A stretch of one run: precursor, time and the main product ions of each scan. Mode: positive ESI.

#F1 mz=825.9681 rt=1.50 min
825.9675   100 / 239.8749   43 / 245.9039   43 / 531.9595   38 / 299.9234   38 / 321.0069   38 / 247.8843   36 / 361.8729   34 / 684.9789   34 / 581.9301   31 / 516.4575   30 / 466.9478   30 / 388.9423   29 / 523.1518   29 / 630.7089   29 / 695.9590   28 / 390.9601   25 / 422.9726   24

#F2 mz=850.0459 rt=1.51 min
807.9996   100 / 850.0460   58 / 675.9715   24 / 561.9819   19 / 598.9767   19 / 678.0146   19 / 227.9364   18 / 550.7145   18 / 809.0014   18 / 449.9651   17 / 245.9320   16 / 258.9599   16 / 543.9661   16 / 469.9641   15 / 500.9845   15 / 453.9377   14 / 535.2108   14 / 833.6574   14

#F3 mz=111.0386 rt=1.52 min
98.0154   100 / 99.0126   75 / 91.0355   61 / 102.0354   56 / 99.9577   41

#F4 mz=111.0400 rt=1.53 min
97.0294   100 / 99.0109   63 / 88.0204   39 / 96.9751   39 / 87.0060   37 / 96.0069   35 / 91.0308   30 / 86.9382   26 / 100.0332   25 / 108.0184   17 / 91.0450   14

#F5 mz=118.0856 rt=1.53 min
118.0878   100 / 83.0893   25 / 82.0110   14

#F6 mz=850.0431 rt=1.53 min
808.0125   100 / 523.9434   47 / 675.9767   32 / 543.9384   26 / 618.9521   23 / 790.0020   22 / 442.8125   20 / 563.9584   20 / 423.0709   20 / 388.9856   20 / 787.1884   20 / 677.9681   19 / 515.8344   19 / 804.8783   19 / 676.0233   18 / 808.1188   17 / 267.0096   17 / 808.3110   17

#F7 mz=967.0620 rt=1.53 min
922.0164   100 / 923.0178   58 / 330.8548   46 / 175.0353   44 / 247.9438   44 / 334.7643   43 / 925.0227   41 / 230.9205   41 / 802.0102   39 / 924.0226   39 / 791.0193   38 / 523.9525   36 / 122.0565   35 / 922.2979   34 / 543.9615   33 / 834.9955   33 / 332.9699   32 / 677.9792   31

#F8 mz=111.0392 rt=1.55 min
97.0280   100 / 87.0031   67 / 100.0352   53 / 88.0222   51 / 111.0392   43

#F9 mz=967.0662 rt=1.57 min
922.0085   100 / 923.0034   58 / 339.9417   49 / 677.9805   46 / 679.0088   45 / 691.1321   41 / 877.7623   41 / 898.4556   41 / 842.0817   40 / 434.3279   38 / 565.9664   38 / 677.9508   38 / 862.1890   38 / 791.0079   38 / 440.9736   36 / 678.0612   34 / 875.2316   33 / 430.2361   31

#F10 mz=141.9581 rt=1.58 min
125.0927   100 / 117.9624   56

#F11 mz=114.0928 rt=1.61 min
114.0922   100 / 78.9984   52 / 107.0494   36 / 94.0454   29

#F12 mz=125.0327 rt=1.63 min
124.0907   100 / 125.0061   42 / 125.0817   39 / 125.0328   33 / 123.9459   15

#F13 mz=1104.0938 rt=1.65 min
183.1010   100 / 184.1006   48 / 181.0884   39 / 943.9847   35 / 175.0299   34 / 1076.8517   33 / 621.4073   32 / 948.8444   32 / 894.4971   30 / 923.9402   30 / 845.6965   29 / 1011.6493   27 / 1036.0176   27 / 901.0671   27 / 944.9782   27 / 833.8235   26 / 1041.9191   23 / 1014.1484   22

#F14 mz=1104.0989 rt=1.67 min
183.1006   100 / 105.0636   29 / 509.8827   22 / 908.8896   20 / 998.4715   20 / 806.9888   19 / 225.1299   17 / 183.0654   16 / 968.0648   16 / 180.0947   15 / 582.0884   15 / 943.9892   14 / 479.9936   14 / 765.9545   14 / 944.9758   14 / 995.9542   13 / 184.1025   11 / 303.8887   11

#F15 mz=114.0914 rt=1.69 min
114.0907   100 / 96.0864   6

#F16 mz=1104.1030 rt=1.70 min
183.0995   100 / 184.1052   47 / 588.0217   33 / 181.0804   31 / 800.4003   27 / 943.9913   25 / 135.0047   25 / 132.9820   24 / 574.8827   24 / 986.7591   22 / 1015.7064   22 / 703.7791   21 / 955.2542   19 / 944.9656   18 / 1057.9647   18 / 783.8394   17 / 896.8531   16 / 537.0011   16

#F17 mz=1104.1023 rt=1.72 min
183.0993   100 / 185.1072   14 / 902.0818   13 / 568.8737   12 / 155.0153   12 / 184.1051   10 / 628.9626   10 / 922.0317   10 / 788.8956   10 / 944.9809   9 / 1013.7496   9 / 780.8090   8 / 1030.2412   8 / 555.0286   8 / 782.9269   7 / 201.1069   7 / 983.9946   6 / 1017.2861   6

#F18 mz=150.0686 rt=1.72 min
131.9570   100 / 132.9981   94 / 113.9636   44

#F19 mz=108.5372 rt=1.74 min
98.0162   100 / 96.0105   94 / 87.0031   89 / 90.9482   69 / 100.1088   60

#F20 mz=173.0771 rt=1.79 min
173.0794   100 / 155.0698   36 / 127.0728   36 / 139.0749   30 / 132.0004   11

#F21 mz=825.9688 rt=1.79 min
825.9604   100 / 263.9034   44 / 599.3757   35 / 627.7021   35 / 247.9250   35 / 436.9378   34 / 250.9075   32 / 415.8886   26 / 693.9452   25 / 716.7755   25 / 724.7971   25 / 364.7565   24 / 694.9578   23 / 765.8611   23 / 227.9244   23 / 640.9802   23 / 652.8267   22 / 747.6235   22

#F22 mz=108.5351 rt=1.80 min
98.5118   100 / 96.0085   52 / 97.5162   38 / 90.9520   35

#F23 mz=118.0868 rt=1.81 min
118.0858   100 / 78.4746   22

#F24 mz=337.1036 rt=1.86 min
183.1085   100 / 335.1790   88 / 169.1030   63 / 335.1281   63 / 120.9849   61 / 320.6651   61 / 230.1327   49 / 297.8441   37 / 333.8846   36 / 313.0431   35 / 320.7150   7

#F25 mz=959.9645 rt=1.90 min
959.9532   100 / 892.3231   32 / 940.9804   28 / 545.9432   24 / 863.0301   23 / 628.6141   23 / 957.9818   21 / 808.0229   20 / 552.9515   20 / 825.9784   19 / 728.7901   18 / 759.3889   18 / 609.7235   15 / 955.3655   15 / 958.2433   15 / 313.7541   14 / 821.3001   13 / 136.0718   11

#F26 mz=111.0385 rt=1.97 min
99.0129   100 / 98.0273   86 / 96.0144   83 / 97.0251   79 / 92.9881   62

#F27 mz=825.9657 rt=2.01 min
825.9636   100 / 248.9121   51 / 733.7307   51 / 713.8995   44 / 613.2533   38 / 581.9497   36 / 449.9064   36 / 330.8767   34 / 558.0353   34 / 693.9315   34 / 614.0067   29 / 626.9557   29 / 823.0046   27 / 419.8388   26 / 338.8945   25 / 576.9968   25 / 333.9466   24 / 668.9969   24

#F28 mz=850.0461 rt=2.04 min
808.0096   100 / 850.0457   62 / 809.0111   41 / 499.1576   34 / 523.6750   32 / 270.0816   30 / 695.9990   28 / 414.8070   27 / 646.0081   27 / 847.9474   27 / 339.9382   26 / 503.0157   25 / 808.0737   25 / 675.9733   24 / 297.9300   22 / 693.9783   20 / 810.0212   19 / 530.9698   19

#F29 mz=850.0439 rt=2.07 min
807.9944   100 / 675.9864   57 / 474.7816   35 / 807.2150   32 / 800.9691   31 / 233.0825   31 / 329.9731   31 / 747.4607   31 / 309.8821   30 / 751.0085   28 / 315.9340   28 / 323.0083   28 / 287.9644   26 / 161.0176   25 / 563.9631   25 / 743.0215   24 / 471.9594   23 / 543.9570   23

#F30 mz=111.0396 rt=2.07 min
88.0222   100 / 97.0300   88 / 87.0032   83 / 88.0036   83 / 96.0105   74 / 99.8881   66 / 99.0119   34

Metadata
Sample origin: Homo sapiens
MS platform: maXis
This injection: clinical group: healthy; treatment: no beauty products; material: skin swab, Armpit; time: week 1.5; method: C18 positive ESI, maXis Q-TOF
Dataset: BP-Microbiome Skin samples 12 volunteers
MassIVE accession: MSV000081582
